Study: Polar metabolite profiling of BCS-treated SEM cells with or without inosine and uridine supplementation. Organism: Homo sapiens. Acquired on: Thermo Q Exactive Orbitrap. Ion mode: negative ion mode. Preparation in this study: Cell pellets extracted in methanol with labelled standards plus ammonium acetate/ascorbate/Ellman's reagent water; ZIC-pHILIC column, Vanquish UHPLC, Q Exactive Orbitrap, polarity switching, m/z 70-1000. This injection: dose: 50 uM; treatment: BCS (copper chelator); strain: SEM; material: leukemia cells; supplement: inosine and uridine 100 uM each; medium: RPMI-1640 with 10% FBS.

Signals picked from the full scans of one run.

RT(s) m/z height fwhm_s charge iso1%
454 291.036 1.4e7 14 1 11
454 144.969 2.6e6 11 - -
454 664.119 1.7e6 15 1 27
456 145.015 7.1e8 20 1 6
456 337.041 4.9e6 18 1 15
458 115.005 2.3e7 22 1 5
458 180.992 7.8e6 16 - -
458 391.032 4.4e6 29 1 17
458 214.997 3.6e6 17 - -
458 231.051 3.5e6 13 1 13
458 182.989 2.8e6 16 - -
458 319.048 1.9e6 43 1 13
459 161.010 2.8e6 28 1 9
459 145.061 2.0e6 11 - -
460 364.057 2.6e6 17 - -
461 226.997 3.1e7 18 1 7
461 129.021 2.2e7 24 1 6
461 87.009 8.9e6 15 - -
461 195.052 6.4e6 10 1 7
461 99.009 5.0e6 5 1 5
461 208.986 5.0e6 20 - -
461 311.062 4.0e6 10 1 12
461 323.062 3.6e6 25 - -
461 175.032 2.5e6 16 - -
461 383.047 2.0e6 17 1 14
461 85.029 1.8e6 17 - -
462 165.041 1.4e8 11 1 6
462 143.000 1.0e7 18 1 6
462 192.024 2.4e6 47 1 22
463 331.072 4.0e6 61 - -
464 339.074 1.8e7 11 1 11
464 365.053 9.8e6 17 1 17
464 338.078 4.5e6 11 - -
464 309.063 4.0e6 17 1 12
466 96.970 4.3e6 17 - -
467 98.967 1.8e6 30 - -
468 337.058 5.4e6 21 1 10
468 349.058 5.0e6 25 1 12
469 383.064 1.8e6 21 1 16
471 168.014 2.7e6 13 - -
472 265.056 3.8e6 21 - -
477 435.078 3.2e6 18 1 21
478 124.009 2.5e6 3 - -
478 169.015 2.3e6 14 - -
481 145.063 9.8e6 9 1 6
481 347.043 2.6e6 12 - -
482 375.037 1.3e7 8 1 17
482 393.048 3.4e6 8 - -
482 249.025 3.3e6 48 - -
483 245.030 6.0e6 14 1 10
484 101.025 4.5e6 8 - -
485 176.029 2.4e8 6 - -
485 174.964 7.5e6 3 - -
485 175.089 6.4e6 7 - -
485 119.036 3.2e6 16 - -
486 124.009 2.8e7 17 - -
487 373.039 1.3e7 38 - -
489 175.017 3.3e7 10 - -
489 175.011 8.6e6 6 - -
489 174.962 7.9e6 5 - -
489 322.022 2.2e6 20 - -
490 359.043 4.6e7 42 - -
490 300.039 1.4e7 15 1 11
490 358.046 1.3e7 42 - -
490 211.002 2.0e6 31 - -
491 71.014 5.1e6 13 - -
492 175.036 1.6e7 32 1 15
492 174.018 1.5e7 32 - -
492 213.982 8.2e6 72 - -
493 87.009 3.2e7 15 - -
493 361.048 1.9e6 32 - -
494 175.020 1.5e8 6 1 7
494 175.018 5.2e7 15 1 20
494 175.015 2.0e7 14 1 19
495 175.034 3.7e7 34 - -
495 175.032 3.3e7 28 - -
495 131.036 1.8e6 29 - -
497 174.966 1.2e7 11 - -
497 127.005 1.0e7 14 - -
497 113.026 8.4e6 36 - -
497 175.041 7.0e6 26 - -
497 116.008 5.1e6 32 - -
497 375.003 2.3e6 20 - -
497 157.015 1.7e6 36 - -
498 99.009 5.6e6 55 - -
499 86.001 3.9e6 28 - -
500 175.026 5.2e9 33 1 7
500 351.057 1.6e8 30 1 13
500 115.005 1.2e8 33 - -
500 71.014 5.7e6 7 - -
501 360.046 7.4e6 42 - -
501 253.002 2.7e6 22 - -
502 199.983 2.2e6 48 - -
504 174.964 1.5e7 24 1 8
504 175.090 7.9e6 5 - -
504 175.049 5.1e6 11 - -
504 176.037 1.8e6 16 - -
505 169.993 3.1e6 60 - -
505 175.052 3.0e6 11 - -
505 395.064 1.7e6 9 - -
506 353.062 5.0e6 29 - -
506 198.991 4.2e6 48 - -
507 174.961 7.9e6 9 1 15
507 143.000 5.4e6 19 - -
507 83.014 2.3e6 29 - -
508 175.038 7.8e6 32 - -
508 112.989 5.6e6 53 - -
508 111.010 4.6e6 56 - -
508 175.049 4.5e6 6 - -
508 85.029 2.9e6 47 - -
509 175.011 7.6e6 14 - -
509 175.043 4.7e6 9 - -
509 175.058 2.0e6 21 - -
509 174.990 2.0e6 15 - -
512 175.019 5.5e7 15 - -
512 127.005 1.4e7 16 - -
513 146.047 3.4e7 9 1 6
513 534.122 1.7e7 15 1 26
514 175.021 1.0e8 9 - -
514 367.042 2.3e6 8 - -
516 129.021 1.7e7 47 - -
516 128.037 6.0e6 25 - -
516 409.099 1.8e6 14 - -
517 229.977 3.9e6 15 - -
518 406.009 7.7e6 11 1 16
518 182.010 5.4e6 25 - -
520 197.987 4.4e7 55 - -
520 367.052 2.2e7 48 1 15
520 277.056 9.5e6 31 1 11
520 155.000 4.1e6 36 - -
520 174.042 3.6e6 13 - -
520 408.059 3.6e6 11 1 17
520 138.021 3.2e6 20 - -
520 321.046 2.4e6 18 - -
520 305.051 2.3e6 30 - -
520 247.046 1.7e6 22 - -
523 503.054 4.0e7 15 1 20
523 506.058 8.6e6 15 1 17
524 153.998 2.7e7 17 - -
524 304.061 2.1e7 13 1 11
524 307.065 4.9e6 13 1 8
524 96.970 1.9e6 38 - -
524 182.059 1.7e6 36 - -
526 505.048 3.2e6 14 - -
528 175.085 1.7e6 22 - -
530 171.008 2.0e7 14 1 3
530 347.039 1.9e7 13 1 9
532 435.078 9.6e6 16 1 19
533 75.009 6.6e6 8 1 3
533 461.074 2.0e6 25 1 22
536 375.038 1.8e7 29 1 14
537 75.009 6.1e6 8 1 3
537 374.041 5.5e6 30 - -
539 319.031 2.0e6 14 - -
543 393.048 1.2e7 23 1 13
543 117.021 5.2e6 6 - -
543 386.066 2.0e6 31 - -
544 87.009 9.8e6 14 - -
544 426.022 5.2e6 18 1 9
544 99.009 4.1e6 7 - -
544 392.052 2.7e6 22 - -
545 85.029 2.1e6 6 - -
546 117.021 7.9e6 17 1 5
546 339.057 6.5e6 17 1 13
547 385.062 1.3e7 30 - -
547 606.074 1.1e7 15 1 21
548 87.009 2.3e7 8 - -
548 302.533 2.1e6 14 2 25
551 101.025 6.5e6 7 - -
553 89.024 2.1e6 12 - -
554 85.029 5.9e6 9 - -
556 426.955 3.9e6 28 - -
556 71.014 2.1e6 12 - -
558 409.043 4.8e7 23 1 14
558 427.054 3.0e7 24 1 15
558 391.032 2.2e7 27 1 14
558 408.047 1.2e7 23 - -
558 390.036 5.8e6 27 - -
558 83.014 2.9e6 13 - -
560 87.009 3.6e7 10 1 3
560 419.068 1.5e7 17 1 14
560 165.041 1.1e7 27 - -
560 99.009 9.9e6 15 - -
560 426.057 7.8e6 22 - -
560 148.035 6.2e6 24 1 2
561 191.021 1.3e8 25 1 7
561 147.031 1.1e8 25 1 0
561 129.021 8.6e7 27 1 5
561 209.031 4.7e7 22 1 7
561 401.057 2.0e7 18 1 13
561 383.047 1.3e7 18 1 16
561 341.073 4.4e6 30 - -
561 71.014 2.7e6 16 - -
562 111.010 1.5e7 16 1 5
562 85.029 6.8e6 6 1 6
564 277.943 1.0e7 17 1 7
564 101.025 7.5e6 18 - -
564 127.005 2.9e6 5 - -
566 87.009 3.1e7 5 - -
567 75.009 1.3e7 7 1 3
567 105.020 4.2e6 7 - -
568 145.016 7.1e6 39 1 6
569 163.026 2.1e7 17 1 6
569 207.015 2.1e7 16 1 7
569 94.981 3.7e6 59 - -
570 425.038 1.7e7 22 1 14
570 407.027 1.7e7 20 1 13
570 75.009 1.4e7 10 1 3
570 424.041 4.6e6 22 - -
570 127.005 2.6e6 64 - -
571 406.031 3.9e6 21 - -
573 85.029 3.7e6 10 - -
577 133.016 1.8e6 13 - -
580 101.025 3.1e6 20 - -
584 96.970 2.4e6 24 - -
586 115.005 5.6e6 6 - -
588 395.027 5.8e6 14 1 13
588 351.038 5.1e6 12 1 11
588 177.005 1.9e6 15 1 9
589 133.016 5.1e7 14 1 4
589 105.020 9.0e6 15 1 4
589 349.022 5.5e6 16 1 10
589 377.017 5.5e6 14 1 14
589 333.027 5.1e6 12 1 12
589 319.011 3.5e6 9 1 9
589 275.021 2.2e6 8 1 11
591 175.026 1.9e8 5 1 7
591 115.005 9.1e6 7 1 5
591 375.037 4.1e6 5 1 16
591 145.016 4.0e6 15 - -
591 361.022 3.3e6 9 1 13
591 317.032 2.1e6 7 1 10
591 320.062 1.8e6 7 - -
592 179.057 1.7e7 15 1 7
593 168.992 2.7e6 10 - -
595 99.009 2.8e6 6 - -
597 393.012 7.8e6 10 1 14
597 136.034 3.4e6 5 - -
597 392.016 1.9e6 16 - -
598 170.995 2.3e6 12 1 9
605 437.018 3.9e6 16 - -
605 135.026 3.1e6 6 - -
605 135.035 2.5e6 21 - -
606 423.022 2.4e8 31 1 14
606 422.026 5.8e7 31 - -
607 135.031 4.6e8 21 1 5
607 207.015 1.1e8 19 1 7
607 565.048 7.1e6 14 1 19
607 415.037 4.6e6 17 1 14
607 456.993 3.4e6 22 1 18
607 117.021 2.4e6 15 - -
607 89.024 2.0e6 68 - -
613 735.982 2.7e6 17 1 30
614 263.475 4.5e6 20 2 24
616 505.988 1.8e7 21 1 12
616 380.064 2.5e6 16 1 14
617 527.957 5.0e6 21 1 24
617 137.035 3.4e6 17 - -
617 75.009 2.7e6 14 - -
619 379.033 1.4e7 27 1 13
619 363.038 7.6e6 26 1 14
619 378.036 3.3e6 27 - -
619 426.020 1.8e6 17 - -
624 136.034 1.1e7 27 - -
628 362.041 1.9e6 24 - -
634 94.981 3.9e6 65 - -
639 94.981 3.9e6 12 - -
640 335.006 6.6e6 15 - -
641 119.000 7.8e6 15 1 3
641 351.038 3.4e6 40 - -
641 129.021 3.3e6 22 - -
648 136.034 4.4e6 12 - -
649 335.043 5.5e6 19 1 12
652 391.033 4.4e6 5 1 14
654 425.038 1.2e7 12 1 14
654 88.988 8.9e6 5 - -
654 424.041 3.1e6 12 - -
654 267.036 3.0e6 16 1 10
655 165.041 1.6e7 16 1 6
655 209.031 9.5e6 16 1 7
656 88.988 3.0e7 5 - -
656 427.054 2.1e6 11 1 16
661 304.996 7.6e6 12 1 8
661 307.011 6.6e6 13 1 9
661 303.999 1.9e6 12 - -
661 306.015 1.7e6 13 - -
662 220.940 8.6e6 13 1 3
662 298.917 3.5e6 11 - -
662 129.021 2.9e6 8 - -
662 148.956 2.4e6 13 1 2
664 88.988 5.7e7 14 1 2
664 273.006 3.1e6 13 1 8
664 233.011 1.9e6 12 1 8
668 129.021 2.6e6 11 - -
673 205.000 3.3e6 15 1 7
673 96.960 2.7e6 9 - -
675 409.043 5.7e6 26 1 14
678 96.960 3.4e6 28 - -
681 129.021 2.8e6 6 - -
684 482.961 8.1e6 18 1 10
685 191.021 1.4e7 21 1 7
685 94.981 3.8e6 43 - -
685 504.929 2.2e6 21 1 27
686 154.016 4.1e6 21 - -
686 391.032 3.8e6 28 1 14
686 129.021 3.1e6 15 - -
701 363.038 7.4e6 25 - -
701 129.021 2.7e6 5 - -
703 423.022 2.1e6 5 - -
703 379.033 2.0e6 5 - -
703 362.041 1.9e6 25 - -
706 381.048 1.7e7 18 1 11
707 124.000 7.6e6 6 - -
707 380.052 4.1e6 18 - -
709 129.021 5.7e6 7 - -
709 197.977 2.4e6 6 - -
709 481.977 2.0e6 21 1 11
709 96.960 2.0e6 34 - -
712 200.986 1.7e6 19 1 12
713 197.978 3.7e6 18 - -
714 153.998 9.3e7 20 1 7
714 129.021 7.9e6 6 1 6
714 106.997 7.5e6 9 1 9
714 173.010 7.3e6 17 1 8
714 111.010 2.1e6 50 - -
716 197.987 4.8e8 20 1 7
716 124.000 1.3e7 18 1 7
716 152.990 7.0e6 18 1 11
716 122.992 3.2e6 18 1 8
716 151.995 2.5e6 15 - -
716 110.992 2.3e6 18 1 6
716 108.005 2.2e6 19 - -
717 198.987 2.2e6 19 - -
718 106.997 6.6e6 5 - -
718 94.981 3.6e6 19 - -
722 116.984 2.4e6 6 - -
725 106.997 4.6e6 6 - -
733 94.981 3.8e6 36 - -
733 427.054 2.1e6 35 1 14
737 337.041 5.4e6 16 1 13
738 116.984 9.2e6 24 1 4
748 312.036 2.3e6 20 1 14
753 189.005 9.7e6 14 1 6
755 198.005 2.4e6 97 - -
760 129.021 1.9e6 17 - -
762 347.026 1.5e7 18 1 13
775 127.005 6.0e6 19 1 6
783 337.041 6.7e6 18 1 12
787 320.062 7.9e6 13 1 13
787 94.981 3.7e6 77 - -
787 302.052 3.5e6 13 1 13
799 289.020 3.3e6 14 1 12
799 129.021 1.8e6 37 - -
822 347.026 7.3e6 19 1 13
839 173.105 3.1e6 26 1 6
855 94.981 3.5e6 19 - -
862 94.981 3.4e6 8 - -
873 94.981 3.4e6 10 - -
902 94.981 3.5e6 59 - -
904 410.960 2.2e7 23 1 17
957 94.981 3.5e6 12 - -
962 94.981 3.4e6 21 - -
998 94.981 3.6e6 19 - -
1017 94.981 3.5e6 18 - -
1040 94.981 3.3e6 7 - -
